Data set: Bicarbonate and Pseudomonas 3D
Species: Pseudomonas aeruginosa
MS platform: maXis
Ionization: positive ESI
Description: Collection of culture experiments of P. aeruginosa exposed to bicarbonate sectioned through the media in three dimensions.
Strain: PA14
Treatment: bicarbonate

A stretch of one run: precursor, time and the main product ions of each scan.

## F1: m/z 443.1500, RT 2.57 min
1. 84.076, 9.1
2. 129.068, 10.1
3. 133.152, 9.9
4. 175.109, 11.4
5. 183.150, 10.2
6. 201.975, 9.2
7. 225.032, 9.1
8. 233.068, 100.0
9. 234.070, 13.5
10. 237.041, 9.9
11. 282.107, 9.1
12. 309.862, 9.6
13. 355.227, 9.8
14. 357.219, 11.3

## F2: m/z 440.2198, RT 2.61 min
1. 155.078, 15.6
2. 173.094, 12.3
3. 189.083, 25.6
4. 197.022, 9.8
5. 224.805, 9.4
6. 233.067, 100.0
7. 255.133, 10.2
8. 283.167, 9.4
9. 286.146, 14.1
10. 296.099, 10.4
11. 347.199, 9.4
12. 382.905, 9.8
13. 384.197, 11.3
14. 403.123, 9.6

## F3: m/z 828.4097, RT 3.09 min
1. 229.873, 13.7
2. 242.149, 29.1
3. 243.149, 17.0
4. 276.124, 24.9
5. 282.171, 12.9
6. 431.892, 13.3
7. 470.203, 27.7
8. 488.199, 100.0
9. 489.209, 15.4
10. 512.511, 12.9
11. 563.703, 14.3
12. 570.330, 14.8
13. 587.273, 26.8
14. 828.419, 24.7

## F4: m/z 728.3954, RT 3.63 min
1. 195.103, 10.0
2. 203.100, 12.0
3. 233.175, 8.9
4. 243.135, 9.3
5. 245.136, 11.3
6. 274.136, 16.3
7. 340.199, 12.0
8. 371.191, 100.0
9. 372.198, 26.0
10. 427.281, 8.9
11. 468.448, 12.3
12. 581.323, 14.2
13. 622.119, 9.2
14. 728.393, 27.1

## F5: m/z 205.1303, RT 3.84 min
1. 89.035, 14.0
2. 104.055, 18.0
3. 116.049, 26.9
4. 120.048, 14.6
5. 130.063, 34.3
6. 131.062, 14.2
7. 143.072, 20.8
8. 158.057, 52.3
9. 159.068, 68.6
10. 160.064, 19.6
11. 162.053, 18.4
12. 163.056, 14.4
13. 172.075, 100.0
14. 187.103, 15.0

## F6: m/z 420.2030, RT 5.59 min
1. 129.051, 32.4
2. 132.042, 20.2
3. 146.060, 15.8
4. 163.851, 14.7
5. 175.059, 35.8
6. 176.073, 18.9
7. 191.057, 72.4
8. 200.073, 15.8
9. 250.063, 15.4
10. 260.936, 14.3
11. 274.142, 29.3
12. 276.160, 100.0
13. 277.165, 23.8
14. 304.883, 15.2

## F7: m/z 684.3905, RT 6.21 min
1. 93.933, 2.2
2. 162.923, 2.4
3. 208.266, 2.4
4. 262.781, 2.3
5. 262.897, 2.6
6. 270.184, 100.0
7. 271.188, 22.4
8. 272.199, 23.0
9. 273.204, 5.8
10. 288.203, 2.6
11. 437.195, 5.2
12. 507.147, 3.1
13. 533.016, 2.7
14. 548.626, 2.4

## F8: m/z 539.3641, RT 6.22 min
1. 106.071, 1.3
2. 172.077, 1.5
3. 185.078, 1.5
4. 200.102, 1.3
5. 243.728, 1.3
6. 269.174, 1.7
7. 270.184, 100.0
8. 270.256, 1.4
9. 271.188, 19.3
10. 272.200, 38.2
11. 272.250, 1.7
12. 273.206, 5.1
13. 394.098, 1.5
14. 437.197, 1.7

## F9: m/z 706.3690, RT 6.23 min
1. 131.077, 14.2
2. 272.206, 17.6
3. 282.141, 10.7
4. 384.454, 14.2
5. 424.934, 12.4
6. 437.196, 100.0
7. 437.802, 13.1
8. 438.197, 49.8
9. 439.438, 11.0
10. 444.298, 14.1
11. 448.990, 11.8
12. 452.003, 14.6
13. 496.907, 11.0
14. 584.928, 13.1

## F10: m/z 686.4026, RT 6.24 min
1. 142.951, 11.4
2. 193.049, 13.5
3. 216.139, 11.6
4. 234.166, 10.6
5. 269.180, 10.2
6. 270.185, 30.4
7. 271.183, 18.3
8. 272.200, 100.0
9. 273.195, 34.6
10. 274.199, 11.2
11. 327.186, 14.2
12. 418.068, 12.3
13. 427.033, 10.7
14. 510.971, 11.2

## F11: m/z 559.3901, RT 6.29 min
1. 123.116, 9.1
2. 159.067, 9.3
3. 261.193, 9.2
4. 270.184, 33.9
5. 271.189, 13.7
6. 272.199, 100.0
7. 273.200, 17.7
8. 274.217, 8.8
9. 288.194, 81.3
10. 289.144, 8.5
11. 289.200, 24.3
12. 361.788, 9.6
13. 469.204, 9.6
14. 547.180, 12.0

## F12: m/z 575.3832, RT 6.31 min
1. 162.052, 9.5
2. 269.106, 10.2
3. 275.126, 9.8
4. 285.197, 10.0
5. 288.195, 100.0
6. 289.196, 23.8
7. 294.159, 10.5
8. 310.195, 12.0
9. 317.147, 12.0
10. 357.276, 9.5
11. 375.191, 10.4
12. 411.076, 12.1
13. 449.930, 9.6
14. 525.056, 11.1

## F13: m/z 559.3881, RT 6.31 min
1. 97.097, 14.2
2. 110.066, 16.5
3. 140.989, 17.9
4. 256.112, 15.4
5. 270.185, 53.2
6. 271.182, 17.4
7. 272.199, 100.0
8. 273.204, 14.0
9. 274.181, 14.5
10. 288.195, 59.9
11. 289.203, 22.0
12. 320.178, 14.2
13. 342.872, 14.5
14. 401.030, 17.4

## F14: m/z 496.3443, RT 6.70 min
1. 97.064, 14.5
2. 121.097, 12.0
3. 143.005, 18.7
4. 156.066, 13.3
5. 163.015, 12.2
6. 179.999, 12.9
7. 184.072, 100.0
8. 186.083, 18.3
9. 219.170, 14.5
10. 268.918, 13.3
11. 291.185, 12.2
12. 293.162, 12.2
13. 299.221, 12.2
14. 323.192, 12.6

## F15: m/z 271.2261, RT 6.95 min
1. 107.083, 27.1
2. 130.064, 20.6
3. 146.055, 41.7
4. 147.066, 31.8
5. 159.068, 37.5
6. 172.075, 25.5
7. 175.060, 100.0
8. 176.073, 27.3
9. 184.073, 50.3
10. 186.051, 51.7
11. 187.055, 21.6
12. 188.065, 58.3
13. 200.069, 24.8
14. 230.117, 26.1

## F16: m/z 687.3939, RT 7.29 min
1. 138.106, 15.6
2. 315.114, 18.9
3. 365.233, 30.2
4. 375.206, 15.1
5. 383.212, 15.1
6. 389.228, 16.3
7. 395.277, 33.6
8. 405.257, 16.1
9. 507.425, 18.7
10. 518.283, 19.4
11. 541.342, 21.3
12. 542.342, 23.4
13. 551.340, 15.6
14. 687.401, 100.0

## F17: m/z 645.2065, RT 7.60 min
1. 260.159, 17.0
2. 261.170, 19.0
3. 301.135, 19.0
4. 321.206, 17.2
5. 349.233, 23.6
6. 365.202, 20.6
7. 403.056, 23.2
8. 406.057, 25.0
9. 527.326, 28.1
10. 549.298, 17.0
11. 555.113, 19.6
12. 557.105, 18.2
13. 643.194, 40.7
14. 645.206, 100.0

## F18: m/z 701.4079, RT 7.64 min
1. 135.826, 11.9
2. 141.025, 11.7
3. 163.150, 11.1
4. 167.101, 11.4
5. 184.072, 100.0
6. 185.072, 26.8
7. 200.179, 11.4
8. 218.208, 12.9
9. 316.108, 16.8
10. 409.291, 36.0
11. 531.272, 15.6
12. 555.353, 23.2
13. 555.422, 12.9
14. 701.409, 77.1

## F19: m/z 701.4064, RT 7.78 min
1. 153.124, 7.7
2. 165.836, 7.6
3. 184.072, 100.0
4. 189.106, 8.8
5. 211.140, 9.5
6. 231.936, 8.3
7. 315.161, 8.7
8. 334.124, 7.7
9. 349.252, 9.0
10. 409.291, 10.8
11. 410.283, 13.2
12. 418.252, 7.5
13. 555.342, 14.4
14. 701.409, 47.6

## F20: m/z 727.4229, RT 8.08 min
1. 184.072, 14.6
2. 194.128, 10.3
3. 205.236, 12.4
4. 267.273, 9.9
5. 315.107, 15.0
6. 349.276, 11.3
7. 354.287, 10.0
8. 387.222, 10.2
9. 435.314, 41.7
10. 436.309, 11.4
11. 581.370, 11.9
12. 582.373, 16.2
13. 666.482, 10.9
14. 727.423, 100.0

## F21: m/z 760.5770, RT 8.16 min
1. 124.997, 8.9
2. 180.081, 9.2
3. 184.071, 100.0
4. 185.080, 9.0
5. 265.113, 10.5
6. 317.349, 8.8
7. 325.213, 8.9
8. 337.081, 8.5
9. 377.252, 9.6
10. 395.117, 8.6
11. 413.263, 8.4
12. 449.104, 10.4
13. 471.147, 8.2
14. 760.584, 19.0

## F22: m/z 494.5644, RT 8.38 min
1. 100.074, 13.5
2. 124.087, 11.7
3. 182.194, 12.1
4. 185.079, 13.7
5. 211.093, 11.3
6. 242.284, 11.3
7. 243.129, 11.5
8. 266.094, 11.1
9. 276.127, 11.3
10. 287.194, 11.5
11. 355.323, 13.1
12. 492.344, 13.1
13. 492.375, 11.3
14. 494.561, 100.0

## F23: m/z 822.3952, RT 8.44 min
1. 141.069, 13.7
2. 164.921, 13.0
3. 184.071, 29.7
4. 185.063, 11.7
5. 288.983, 13.9
6. 339.255, 12.8
7. 411.140, 12.1
8. 415.881, 14.1
9. 429.255, 10.8
10. 445.144, 12.8
11. 466.391, 14.6
12. 819.627, 13.9
13. 820.404, 32.1
14. 822.393, 100.0

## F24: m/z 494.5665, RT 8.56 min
1. 139.070, 10.1
2. 164.003, 12.2
3. 184.071, 9.9
4. 207.068, 11.4
5. 208.129, 10.1
6. 211.096, 11.5
7. 224.126, 9.9
8. 268.125, 10.2
9. 269.719, 12.7
10. 270.312, 11.4
11. 331.234, 9.9
12. 401.810, 10.2
13. 414.269, 10.2
14. 494.563, 100.0

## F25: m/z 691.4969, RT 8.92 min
1. 85.063, 15.2
2. 288.172, 16.3
3. 301.155, 16.1
4. 319.268, 15.6
5. 347.293, 17.3
6. 375.292, 29.2
7. 377.270, 15.2
8. 378.275, 15.2
9. 381.241, 16.1
10. 482.405, 17.3
11. 521.341, 18.5
12. 534.159, 17.8
13. 689.459, 18.7
14. 691.492, 100.0

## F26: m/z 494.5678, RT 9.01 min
1. 85.098, 6.1
2. 109.125, 5.9
3. 114.070, 6.6
4. 125.126, 6.1
5. 189.011, 5.7
6. 211.090, 7.5
7. 240.115, 6.2
8. 242.277, 5.9
9. 243.290, 8.3
10. 270.308, 14.6
11. 297.205, 5.7
12. 338.744, 5.8
13. 421.287, 5.8
14. 494.565, 100.0

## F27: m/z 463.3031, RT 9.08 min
1. 141.086, 20.1
2. 153.013, 17.6
3. 166.098, 16.5
4. 174.988, 15.3
5. 205.214, 18.8
6. 242.179, 16.8
7. 270.245, 16.0
8. 297.188, 17.3
9. 351.179, 41.5
10. 401.193, 16.8
11. 461.344, 21.1
12. 461.358, 20.1
13. 461.432, 21.4
14. 463.301, 100.0

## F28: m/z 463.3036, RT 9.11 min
1. 140.063, 9.7
2. 141.013, 10.0
3. 149.133, 9.5
4. 161.081, 9.4
5. 207.061, 10.1
6. 241.073, 9.4
7. 267.065, 10.3
8. 351.172, 16.5
9. 419.306, 11.5
10. 435.277, 10.4
11. 447.231, 10.0
12. 461.326, 17.4
13. 461.358, 11.5
14. 463.303, 100.0

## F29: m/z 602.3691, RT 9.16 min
1. 201.124, 16.5
2. 246.138, 23.5
3. 248.143, 21.7
4. 274.146, 49.0
5. 292.157, 25.2
6. 301.238, 20.6
7. 319.219, 35.6
8. 321.216, 17.9
9. 366.242, 17.3
10. 490.238, 23.1
11. 542.342, 35.6
12. 543.341, 21.3
13. 599.324, 16.5
14. 602.364, 100.0

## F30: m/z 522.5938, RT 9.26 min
1. 85.092, 9.8
2. 95.053, 9.4
3. 105.099, 13.4
4. 107.044, 10.9
5. 130.091, 9.4
6. 185.009, 11.8
7. 223.135, 10.2
8. 404.104, 9.4
9. 461.351, 9.7
10. 502.474, 9.5
11. 503.200, 10.8
12. 520.344, 13.2
13. 520.578, 12.5
14. 522.597, 100.0

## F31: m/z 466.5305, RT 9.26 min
1. 97.046, 15.4
2. 111.117, 14.1
3. 123.115, 14.5
4. 165.153, 15.9
5. 168.989, 16.7
6. 179.225, 17.2
7. 199.055, 14.3
8. 217.119, 14.1
9. 241.119, 15.9
10. 243.287, 20.0
11. 245.061, 14.5
12. 333.135, 14.1
13. 449.381, 14.3
14. 466.534, 100.0

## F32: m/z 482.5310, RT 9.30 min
1. 152.105, 13.4
2. 184.065, 13.8
3. 197.070, 13.2
4. 233.119, 12.9
5. 239.198, 12.7
6. 254.284, 24.3
7. 255.284, 22.8
8. 282.314, 21.5
9. 339.286, 12.7
10. 414.818, 16.0
11. 440.132, 13.6
12. 464.519, 18.6
13. 480.542, 37.1
14. 482.530, 100.0

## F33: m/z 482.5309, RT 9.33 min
1. 52.056, 18.0
2. 96.086, 18.8
3. 113.092, 22.7
4. 146.115, 16.9
5. 216.113, 21.6
6. 225.076, 18.0
7. 283.110, 17.2
8. 283.307, 16.9
9. 284.325, 17.7
10. 321.289, 18.8
11. 349.388, 17.2
12. 464.532, 34.6
13. 480.544, 28.5
14. 482.532, 100.0

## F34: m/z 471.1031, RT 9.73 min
1. 93.066, 18.1
2. 128.138, 18.3
3. 137.056, 18.3
4. 172.113, 100.0
5. 305.212, 18.1
6. 335.251, 30.9
7. 335.280, 21.3
8. 345.313, 18.1
9. 357.787, 19.7
10. 373.311, 19.2
11. 468.513, 25.0
12. 468.531, 21.0
13. 468.544, 21.5
14. 471.105, 79.0

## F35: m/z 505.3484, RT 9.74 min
1. 116.045, 36.3
2. 150.128, 35.7
3. 152.078, 34.5
4. 209.188, 38.7
5. 227.151, 37.5
6. 231.132, 35.1
7. 254.892, 35.1
8. 256.262, 100.0
9. 261.182, 37.5
10. 320.253, 38.7
11. 333.046, 37.5
12. 393.237, 58.9
13. 489.395, 36.9
14. 505.352, 82.1

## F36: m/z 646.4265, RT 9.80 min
1. 119.081, 15.9
2. 166.123, 27.0
3. 205.085, 17.3
4. 262.141, 17.7
5. 262.246, 16.5
6. 283.117, 25.3
7. 320.149, 19.7
8. 472.277, 16.3
9. 474.282, 20.5
10. 477.252, 19.3
11. 534.314, 22.1
12. 586.415, 26.8
13. 644.408, 89.7
14. 646.424, 100.0

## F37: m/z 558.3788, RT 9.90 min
1. 191.123, 19.5
2. 197.084, 25.3
3. 234.117, 20.3
4. 236.125, 28.1
5. 239.094, 16.1
6. 254.135, 20.8
7. 289.202, 15.4
8. 386.222, 25.1
9. 446.255, 32.4
10. 447.261, 21.4
11. 448.261, 19.3
12. 500.364, 22.8
13. 501.365, 27.9
14. 558.378, 100.0

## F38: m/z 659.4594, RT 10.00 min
1. 99.076, 16.4
2. 124.086, 22.4
3. 267.166, 18.6
4. 276.219, 16.4
5. 279.094, 15.9
6. 389.334, 21.5
7. 391.288, 15.9
8. 466.327, 15.9
9. 470.363, 18.4
10. 487.320, 26.1
11. 547.340, 18.4
12. 599.438, 37.2
13. 610.937, 16.1
14. 659.465, 100.0

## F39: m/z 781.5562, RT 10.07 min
1. 184.072, 18.8
2. 260.161, 4.7
3. 261.170, 5.0
4. 358.313, 5.7
5. 391.282, 76.8
6. 392.288, 21.5
7. 393.298, 8.3
8. 413.266, 100.0
9. 414.267, 32.4
10. 415.267, 6.6
11. 415.308, 5.1
12. 721.467, 4.8
13. 723.473, 7.2
14. 778.567, 6.4

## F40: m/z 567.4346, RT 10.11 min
1. 97.023, 6.9
2. 147.113, 6.9
3. 159.117, 7.1
4. 174.124, 7.9
5. 202.121, 25.3
6. 220.131, 21.4
7. 221.115, 7.1
8. 230.117, 15.7
9. 248.127, 100.0
10. 249.127, 28.8
11. 266.136, 60.8
12. 267.139, 11.7
13. 311.296, 6.7
14. 425.396, 13.1

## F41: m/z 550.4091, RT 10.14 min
1. 107.045, 13.4
2. 157.095, 14.4
3. 175.109, 25.6
4. 202.122, 67.4
5. 203.121, 13.7
6. 220.131, 15.8
7. 230.113, 30.8
8. 243.143, 15.4
9. 248.128, 100.0
10. 249.129, 20.3
11. 266.140, 18.2
12. 284.301, 14.8
13. 355.248, 14.8
14. 508.553, 16.4

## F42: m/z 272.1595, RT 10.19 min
1. 108.058, 13.9
2. 128.045, 16.9
3. 146.060, 29.1
4. 147.067, 29.8
5. 159.067, 24.3
6. 160.075, 20.3
7. 174.062, 17.1
8. 175.061, 100.0
9. 184.076, 18.8
10. 186.054, 34.3
11. 188.073, 32.0
12. 189.068, 16.0
13. 200.072, 22.0
14. 230.139, 23.4

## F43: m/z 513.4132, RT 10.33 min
1. 154.157, 6.8
2. 155.111, 7.2
3. 174.153, 6.2
4. 237.221, 6.0
5. 256.258, 6.3
6. 282.323, 16.9
7. 283.334, 6.0
8. 404.337, 5.9
9. 492.549, 12.2
10. 493.553, 8.3
11. 510.560, 28.1
12. 511.428, 9.4
13. 511.564, 35.0
14. 513.412, 100.0

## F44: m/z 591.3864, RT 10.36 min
1. 167.063, 14.1
2. 171.894, 11.9
3. 193.049, 10.4
4. 234.139, 11.7
5. 264.270, 10.6
6. 337.279, 15.4
7. 469.078, 10.7
8. 479.260, 17.7
9. 480.270, 12.9
10. 543.461, 11.4
11. 545.400, 10.6
12. 589.418, 10.7
13. 589.461, 14.3
14. 591.385, 100.0

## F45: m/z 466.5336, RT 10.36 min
1. 79.049, 12.3
2. 81.064, 12.0
3. 91.050, 11.5
4. 101.073, 11.2
5. 109.104, 11.2
6. 122.043, 11.2
7. 127.079, 14.2
8. 133.976, 11.0
9. 140.110, 12.0
10. 189.003, 10.7
11. 254.248, 35.6
12. 270.243, 11.6
13. 385.277, 10.7
14. 466.528, 100.0

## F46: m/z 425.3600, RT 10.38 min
1. 95.081, 7.1
2. 97.094, 7.3
3. 105.071, 9.4
4. 119.078, 7.2
5. 122.070, 8.5
6. 133.062, 9.3
7. 145.097, 6.8
8. 174.040, 7.8
9. 233.079, 7.3
10. 239.237, 6.6
11. 282.137, 7.3
12. 344.766, 6.7
13. 423.331, 8.3
14. 425.360, 100.0

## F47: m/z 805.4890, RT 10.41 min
1. 184.071, 24.3
2. 415.175, 86.8
3. 416.186, 17.2
4. 417.180, 14.5
5. 471.237, 100.0
6. 472.237, 33.8
7. 527.300, 86.1
8. 528.305, 31.8
9. 563.214, 21.6
10. 564.215, 31.1
11. 581.263, 26.3
12. 582.238, 14.4
13. 619.288, 16.1
14. 638.312, 18.6

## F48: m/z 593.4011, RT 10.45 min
1. 101.067, 17.2
2. 169.086, 13.8
3. 195.061, 17.6
4. 213.077, 42.5
5. 214.073, 13.8
6. 313.267, 15.4
7. 321.165, 15.9
8. 337.273, 15.4
9. 370.150, 15.7
10. 480.255, 16.7
11. 533.381, 37.8
12. 534.378, 26.1
13. 591.384, 32.5
14. 593.400, 100.0

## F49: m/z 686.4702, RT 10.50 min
1. 83.083, 32.4
2. 223.091, 28.9
3. 233.071, 28.9
4. 251.088, 100.0
5. 252.097, 19.5
6. 254.169, 23.0
7. 260.158, 36.0
8. 269.096, 82.9
9. 287.178, 21.8
10. 308.149, 43.1
11. 325.165, 66.4
12. 364.228, 20.7
13. 407.115, 19.8
14. 516.321, 21.8

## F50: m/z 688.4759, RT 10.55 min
1. 205.083, 14.3
2. 223.093, 16.0
3. 233.078, 29.5
4. 251.088, 59.2
5. 269.101, 100.0
6. 270.104, 14.8
7. 325.163, 25.8
8. 381.234, 13.5
9. 519.287, 17.0
10. 571.399, 15.7
11. 628.456, 21.9
12. 631.418, 38.6
13. 686.458, 42.0
14. 688.479, 57.7

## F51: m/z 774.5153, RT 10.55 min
1. 184.067, 17.6
2. 195.005, 11.1
3. 295.123, 17.1
4. 321.228, 12.4
5. 334.170, 13.2
6. 353.181, 10.3
7. 473.406, 11.5
8. 475.372, 11.8
9. 519.152, 12.4
10. 560.394, 10.2
11. 714.467, 13.6
12. 772.500, 20.5
13. 772.597, 13.6
14. 774.514, 100.0

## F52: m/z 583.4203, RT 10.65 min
1. 133.064, 23.7
2. 161.055, 20.7
3. 179.068, 41.4
4. 180.069, 8.0
5. 189.051, 14.3
6. 192.138, 9.5
7. 207.067, 32.8
8. 225.073, 100.0
9. 225.107, 10.1
10. 225.137, 8.1
11. 226.074, 26.0
12. 235.979, 8.5
13. 281.138, 15.5
14. 281.236, 8.3

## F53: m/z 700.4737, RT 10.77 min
1. 61.018, 5.4
2. 261.118, 4.7
3. 302.136, 6.6
4. 320.152, 15.2
5. 416.193, 4.9
6. 507.369, 5.0
7. 528.323, 7.9
8. 585.453, 4.9
9. 588.342, 7.0
10. 589.349, 4.7
11. 640.449, 14.0
12. 641.505, 4.7
13. 642.467, 6.2
14. 700.479, 100.0

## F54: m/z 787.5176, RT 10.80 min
1. 86.094, 13.7
2. 96.081, 12.2
3. 184.071, 100.0
4. 213.110, 14.6
5. 300.151, 12.5
6. 346.149, 13.5
7. 346.173, 20.0
8. 370.137, 12.2
9. 420.244, 15.7
10. 519.362, 38.2
11. 605.552, 11.8
12. 618.522, 15.0
13. 726.482, 19.1
14. 787.517, 56.5

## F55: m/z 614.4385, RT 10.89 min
1. 97.103, 5.3
2. 99.080, 6.7
3. 106.886, 5.1
4. 204.142, 8.7
5. 220.076, 5.6
6. 277.135, 8.9
7. 333.256, 5.7
8. 346.233, 5.6
9. 390.186, 8.4
10. 428.243, 5.7
11. 502.310, 29.3
12. 503.318, 13.4
13. 611.554, 5.2
14. 614.440, 100.0

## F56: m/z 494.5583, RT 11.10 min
1. 101.069, 3.2
2. 124.087, 3.2
3. 130.100, 2.9
4. 139.034, 2.8
5. 147.116, 2.8
6. 217.202, 3.5
7. 242.247, 6.3
8. 242.284, 6.6
9. 256.262, 3.2
10. 265.298, 3.2
11. 270.278, 9.9
12. 326.347, 5.4
13. 491.304, 2.8
14. 494.563, 100.0

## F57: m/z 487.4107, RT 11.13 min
1. 121.066, 23.1
2. 132.100, 24.0
3. 219.172, 23.7
4. 220.144, 22.8
5. 321.239, 21.6
6. 357.155, 21.3
7. 370.030, 23.1
8. 480.512, 80.2
9. 481.507, 58.1
10. 482.530, 100.0
11. 483.534, 56.0
12. 484.537, 37.7
13. 485.390, 32.0
14. 487.415, 39.8

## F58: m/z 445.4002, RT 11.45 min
1. 109.059, 22.6
2. 116.051, 22.9
3. 124.081, 21.6
4. 125.118, 22.3
5. 159.127, 18.7
6. 161.014, 21.6
7. 218.094, 22.9
8. 247.140, 21.6
9. 262.212, 20.6
10. 295.170, 20.0
11. 346.189, 18.1
12. 391.349, 19.7
13. 443.333, 38.1
14. 445.395, 100.0

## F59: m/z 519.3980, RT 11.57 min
1. 97.101, 33.3
2. 109.058, 39.8
3. 145.013, 38.6
4. 182.186, 38.0
5. 249.113, 36.3
6. 249.138, 34.5
7. 305.245, 41.5
8. 313.208, 36.3
9. 381.317, 39.2
10. 481.269, 36.8
11. 517.389, 45.0
12. 517.438, 43.8
13. 517.506, 37.4
14. 519.404, 100.0

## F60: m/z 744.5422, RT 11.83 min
1. 86.104, 27.8
2. 111.113, 21.5
3. 123.118, 21.8
4. 184.071, 20.6
5. 233.088, 26.9
6. 251.093, 100.0
7. 252.100, 35.0
8. 269.101, 33.2
9. 365.225, 21.5
10. 603.537, 28.7
11. 604.549, 21.2
12. 742.515, 48.4
13. 742.628, 22.1
14. 744.539, 45.0

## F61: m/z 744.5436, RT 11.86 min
1. 205.083, 24.1
2. 223.096, 39.0
3. 233.078, 50.5
4. 251.091, 100.0
5. 269.101, 61.3
6. 603.524, 53.3
7. 618.547, 31.3
8. 633.402, 24.1
9. 635.388, 22.6
10. 684.539, 26.6
11. 687.491, 30.0
12. 742.505, 63.8
13. 742.539, 47.1
14. 744.544, 60.1

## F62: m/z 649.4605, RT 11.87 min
1. 127.092, 13.3
2. 177.050, 12.0
3. 185.092, 13.3
4. 213.073, 21.2
5. 228.154, 12.0
6. 264.269, 14.9
7. 397.180, 12.4
8. 475.302, 12.7
9. 535.323, 19.0
10. 589.427, 14.9
11. 589.467, 14.4
12. 646.574, 19.0
13. 647.443, 100.0
14. 649.459, 56.8

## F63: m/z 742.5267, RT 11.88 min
1. 155.018, 21.8
2. 205.081, 24.9
3. 233.080, 43.4
4. 234.077, 16.9
5. 244.734, 16.9
6. 251.086, 97.9
7. 269.102, 100.0
8. 305.196, 17.4
9. 308.150, 25.5
10. 326.157, 20.8
11. 380.972, 21.3
12. 603.523, 21.8
13. 740.566, 20.0
14. 742.520, 36.9

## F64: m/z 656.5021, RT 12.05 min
1. 101.069, 13.9
2. 120.983, 13.7
3. 155.165, 12.6
4. 179.027, 12.0
5. 179.071, 14.9
6. 197.085, 15.9
7. 207.064, 28.9
8. 225.077, 100.0
9. 226.077, 28.9
10. 258.047, 11.6
11. 335.240, 11.4
12. 338.210, 12.3
13. 377.301, 11.3
14. 439.134, 12.8

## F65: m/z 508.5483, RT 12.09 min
1. 88.079, 7.1
2. 102.089, 9.8
3. 137.131, 7.2
4. 185.943, 6.0
5. 254.277, 11.5
6. 256.254, 7.0
7. 270.313, 6.6
8. 283.330, 6.0
9. 284.288, 12.9
10. 290.180, 6.1
11. 492.545, 10.0
12. 493.547, 5.7
13. 505.398, 7.3
14. 508.551, 100.0

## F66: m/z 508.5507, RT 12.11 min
1. 88.069, 8.2
2. 101.069, 5.1
3. 111.088, 5.0
4. 119.013, 6.5
5. 138.939, 6.1
6. 177.186, 5.1
7. 254.289, 10.0
8. 256.264, 11.5
9. 284.298, 5.7
10. 286.315, 7.9
11. 416.353, 5.7
12. 469.377, 5.7
13. 492.548, 9.6
14. 508.552, 100.0

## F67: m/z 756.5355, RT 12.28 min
1. 184.072, 54.6
2. 249.041, 12.8
3. 320.151, 37.2
4. 373.282, 12.4
5. 406.969, 13.7
6. 432.778, 15.3
7. 476.237, 13.0
8. 537.170, 14.1
9. 551.491, 12.6
10. 644.429, 12.4
11. 696.515, 13.2
12. 696.710, 15.6
13. 697.527, 21.4
14. 756.535, 100.0

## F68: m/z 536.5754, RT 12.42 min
1. 124.090, 4.9
2. 187.056, 5.0
3. 204.085, 4.9
4. 268.303, 6.1
5. 284.293, 8.7
6. 285.300, 5.8
7. 290.810, 5.5
8. 311.297, 8.1
9. 369.701, 5.0
10. 399.268, 5.1
11. 406.097, 4.9
12. 509.100, 5.6
13. 534.572, 6.3
14. 536.574, 100.0

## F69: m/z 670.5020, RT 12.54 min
1. 104.991, 22.0
2. 176.007, 18.8
3. 181.053, 21.7
4. 221.071, 19.4
5. 239.094, 22.8
6. 274.121, 18.5
7. 336.136, 24.3
8. 353.027, 18.8
9. 400.258, 20.8
10. 558.379, 37.3
11. 656.505, 18.8
12. 667.409, 22.3
13. 667.484, 19.7
14. 670.499, 100.0

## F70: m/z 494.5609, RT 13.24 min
1. 158.983, 11.1
2. 182.892, 13.2
3. 182.986, 13.9
4. 202.899, 11.3
5. 207.051, 12.4
6. 236.092, 16.9
7. 246.014, 11.7
8. 265.941, 13.0
9. 296.293, 12.8
10. 316.813, 13.7
11. 318.131, 11.9
12. 329.242, 11.7
13. 482.094, 11.5
14. 494.561, 100.0

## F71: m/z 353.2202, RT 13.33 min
1. 89.039, 9.3
2. 110.912, 7.8
3. 116.994, 7.8
4. 118.084, 9.0
5. 124.084, 16.0
6. 148.085, 100.0
7. 149.089, 8.8
8. 168.030, 8.8
9. 230.140, 64.0
10. 231.132, 13.6
11. 232.100, 8.4
12. 255.140, 7.8
13. 293.145, 7.7
14. 315.148, 7.7
